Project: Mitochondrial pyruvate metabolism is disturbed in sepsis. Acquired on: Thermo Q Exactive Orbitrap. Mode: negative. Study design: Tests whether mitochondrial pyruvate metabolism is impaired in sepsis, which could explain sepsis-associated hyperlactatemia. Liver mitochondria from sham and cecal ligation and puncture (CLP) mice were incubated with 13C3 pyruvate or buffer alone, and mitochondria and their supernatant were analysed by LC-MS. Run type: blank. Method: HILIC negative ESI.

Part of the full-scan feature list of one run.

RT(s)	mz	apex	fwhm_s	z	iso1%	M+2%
1917	750.635	1.8e6	11	1	50	-
1917	504.393	1.8e6	55	-	-	-
1917	255.245	1.6e6	13	-	-	-
1917	117.929	1.4e6	66	-	-	-
1917	394.262	1.2e6	18	-	-	-
1918	255.225	1.1e7	13	1	16	-
1918	666.587	2.1e6	11	-	-	-
1919	612.540	2.4e6	10	-	-	-
1919	256.228	2.2e6	13	-	-	-
1919	554.418	1.7e6	32	-	-	-
1919	667.600	1.6e6	12	-	-	-
1919	255.215	1.4e6	11	-	-	-
1919	430.316	1.4e6	26	1	45	-
1919	724.656	1.3e6	13	-	-	-
1919	255.189	1.2e6	14	-	-	-
1920	701.593	8.0e6	18	-	-	-
1920	113.926	3.2e6	155	-	-	-
1920	365.235	2.1e6	15	-	-	-
1920	377.279	2.1e6	14	-	-	-
1920	117.919	1.9e6	86	-	-	-
1920	110.976	1.6e6	148	-	-	-
1920	291.208	1.4e6	13	-	-	-
1920	601.523	1.3e7	17	1	42	-
1920	440.348	4.7e6	14	1	30	-
1920	255.241	4.2e6	15	-	-	-
1920	589.515	3.9e6	17	-	-	-
1920	653.620	2.8e6	13	1	39	-
1920	369.239	2.4e6	24	-	-	-
1920	649.589	2.2e6	11	1	54	-
1920	681.578	2.0e6	14	-	-	-
1921	779.570	3.7e6	15	-	-	-
1921	351.219	2.1e6	15	-	-	-
1921	578.490	1.6e6	17	-	-	-
1921	682.609	1.5e6	6	1	47	-
1921	589.504	1.3e6	13	-	-	-
1921	660.549	1.2e6	17	-	-	-
1922	196.170	3.5e6	17	-	-	-
1922	255.247	1.7e6	7	-	-	-
1922	584.355	1.6e6	187	-	-	-
1922	405.310	1.5e6	14	-	-	-
1922	132.923	5.5e6	139	-	-	-
1922	341.279	1.8e6	13	-	-	-
1922	517.365	1.5e6	9	-	-	-
1922	447.335	1.3e6	20	-	-	-
1923	425.337	1.4e7	14	-	-	-
1923	367.242	6.5e6	28	1	18	-
1923	554.491	2.5e6	25	-	-	-
1923	659.547	2.5e6	18	-	-	-
1923	558.420	1.2e6	38	-	-	-
1923	455.421	1.2e7	14	1	27	-
1923	509.432	1.9e6	27	-	-	-
1923	429.324	1.4e6	20	1	41	-
1923	434.327	1.3e6	8	-	-	-
1923	757.612	1.3e6	13	1	49	-
1923	565.495	1.3e6	13	-	-	-
1923	622.516	1.2e6	14	1	49	-
1924	486.391	4.4e6	24	1	33	-
1924	669.578	1.2e6	12	-	-	-
1925	637.589	2.0e6	10	1	47	-
1926	426.340	3.5e6	14	-	-	-
1926	552.474	2.5e6	13	-	-	-
1926	495.452	2.4e6	14	-	-	-
1926	155.144	2.4e6	10	-	-	-
1926	393.293	1.7e6	12	-	-	-
1926	434.326	1.2e6	7	-	-	-
1926	296.185	1.6e6	20	-	-	-
1927	100.934	1.8e7	110	-	-	-
1927	787.694	1.7e6	15	-	-	-
1927	486.362	1.2e6	21	-	-	-
1927	417.324	4.5e6	12	1	23	-
1927	328.284	3.7e6	13	1	24	-
1927	396.311	3.3e6	14	-	-	-
1927	441.405	2.1e6	18	1	34	-
1927	677.620	1.4e6	11	-	-	-
1927	426.369	1.3e6	23	-	-	-
1928	326.268	1.0e7	13	-	-	-
1928	482.404	2.4e6	14	-	-	-
1928	554.454	1.5e6	13	-	-	-
1928	167.071	1.3e6	15	-	-	-
1928	658.544	1.1e6	12	-	-	-
1928	568.506	9.8e6	11	1	35	-
1928	583.353	4.8e6	187	-	-	-
1929	439.317	1.1e7	14	1	26	-
1929	419.319	1.7e6	122	-	-	-
1930	492.380	2.6e6	27	-	-	-
1930	503.348	1.3e6	11	-	-	-
1930	419.282	1.3e6	79	-	-	-
1930	327.272	2.0e6	13	-	-	-
1930	373.273	1.4e6	17	-	-	-
1931	441.369	9.6e6	15	1	24	-
1931	381.347	8.2e6	16	1	27	-
1931	481.401	7.8e6	14	-	-	-
1931	473.359	5.4e6	17	1	27	-
1931	439.353	1.9e6	18	-	-	-
1931	449.374	1.5e6	14	-	-	-
1931	101.934	2.3e6	152	-	-	-
1931	98.939	1.2e6	64	-	-	-
1932	283.263	7.4e6	18	-	-	-
1932	427.353	3.3e6	30	1	28	-
1932	613.523	2.9e6	14	1	50	-
1932	452.337	2.2e6	19	-	-	-
1932	449.314	2.1e6	13	-	-	-
1932	373.298	1.4e6	13	-	-	-
1934	397.342	3.9e6	19	-	-	-
1935	528.438	2.3e6	69	1	33	-
1935	284.266	1.6e6	17	-	-	-
1935	393.293	1.6e6	6	-	-	-
1935	499.330	4.1e6	18	-	-	-
1935	558.402	3.1e6	16	1	29	-
1935	532.385	2.8e6	16	-	-	-
1935	468.417	2.5e6	26	-	-	-
1935	75.009	2.2e6	5	-	-	-
1935	501.327	1.2e6	18	-	-	-
1936	539.370	3.0e6	17	1	30	-
1937	321.253	2.0e6	20	-	-	-
1938	401.337	6.8e6	28	1	24	-
1938	523.375	1.1e7	20	1	28	-
1939	531.474	3.6e6	17	1	34	-
1939	346.285	2.6e6	30	-	-	-
1940	500.334	1.2e6	19	-	-	-
1940	393.293	1.5e6	7	-	-	-
1942	265.228	1.9e6	21	-	-	-
1942	393.347	1.4e7	16	1	24	-
1942	314.269	2.4e6	13	-	-	-
1943	453.369	8.5e6	17	-	-	-
1943	540.474	1.4e6	41	1	33	-
1943	250.144	1.3e6	22	-	-	-
1944	533.191	1.2e6	107	-	-	-
1944	454.372	2.4e6	17	-	-	-
1944	75.009	2.3e6	7	-	-	-
1944	420.358	1.1e6	22	-	-	-
1945	492.417	1.9e6	17	-	-	-
1945	422.338	1.8e6	15	-	-	-
1946	568.506	1.2e7	13	1	36	-
1946	900.777	1.7e6	14	1	71	-
1946	486.427	1.5e6	15	1	30	-
1947	75.009	2.2e6	6	-	-	-
1948	417.332	4.4e6	16	1	27	-
1949	346.284	2.1e6	3	-	-	-
1950	393.293	1.4e6	5	-	-	-
1952	297.278	1.7e6	19	-	-	-
1952	254.248	1.1e6	19	-	-	-
1953	598.480	1.3e6	24	-	-	-
1954	269.248	8.7e6	27	1	18	-
1954	443.385	4.7e6	18	1	27	-
1954	399.322	3.1e6	42	1	28	-
1954	536.443	3.1e6	13	-	-	-
1954	478.401	1.2e6	17	-	-	-
1955	469.437	7.3e6	13	1	30	-
1955	325.321	3.2e6	18	1	22	-
1955	433.356	2.9e6	17	1	27	27
1955	473.395	1.9e6	22	1	31	-
1955	801.710	1.8e6	18	-	-	-
1956	299.269	3.2e6	18	-	-	-
1956	75.009	2.2e6	10	-	-	-
1956	393.293	1.4e6	7	-	-	-
1957	240.233	1.4e6	17	-	-	-
1957	504.430	1.3e6	15	-	-	-
1958	522.427	1.3e6	27	-	-	-
1959	455.421	1.4e7	16	1	28	-
1959	415.305	1.6e6	15	-	-	-
1959	787.695	2.3e6	18	1	52	-
1961	516.406	2.2e6	20	-	-	-
1961	514.459	2.2e6	38	-	-	-
1961	441.333	1.8e6	15	1	30	-
1962	393.293	1.3e6	3	-	-	-
1963	383.326	3.0e6	23	-	-	-
1963	469.401	8.4e6	14	1	29	5
1963	487.375	7.4e6	22	-	-	-
1963	463.327	5.0e6	190	-	-	-
1963	534.464	4.7e6	14	1	37	-
1963	425.337	2.4e6	15	1	31	-
1963	539.406	1.5e6	23	1	33	-
1964	323.305	5.2e6	22	-	-	-
1964	346.285	2.7e6	15	-	-	-
1964	329.198	6.3e6	15	1	20	-
1964	98.061	3.2e6	22	-	-	-
1964	443.316	1.7e6	15	1	36	-
1964	503.337	1.6e6	15	-	-	-
1965	339.300	4.8e6	54	-	-	-
1965	488.378	2.2e6	21	-	-	-
1967	341.315	4.8e6	16	-	-	-
1968	454.353	3.4e6	27	-	-	-
1968	596.574	1.6e6	19	-	-	-
1968	480.453	1.5e6	25	1	36	-
1968	393.292	1.4e6	10	-	-	-
1969	482.432	1.6e6	23	-	-	-
1969	432.384	5.2e6	17	1	32	-
1970	553.386	7.9e6	23	1	31	-
1971	415.353	2.2e6	27	1	25	-
1971	513.346	6.4e6	23	1	29	29
1971	461.097	1.6e6	80	-	-	-
1971	609.321	1.6e6	21	1	36	-
1972	394.331	5.3e6	15	1	28	-
1972	539.370	1.5e6	19	-	-	-
1972	540.365	1.4e6	22	-	-	-
1972	531.464	1.3e6	13	1	32	-
1974	575.239	1.4e6	228	1	38	-
1974	495.380	1.3e6	22	-	-	-
1974	478.390	1.2e6	16	-	-	-
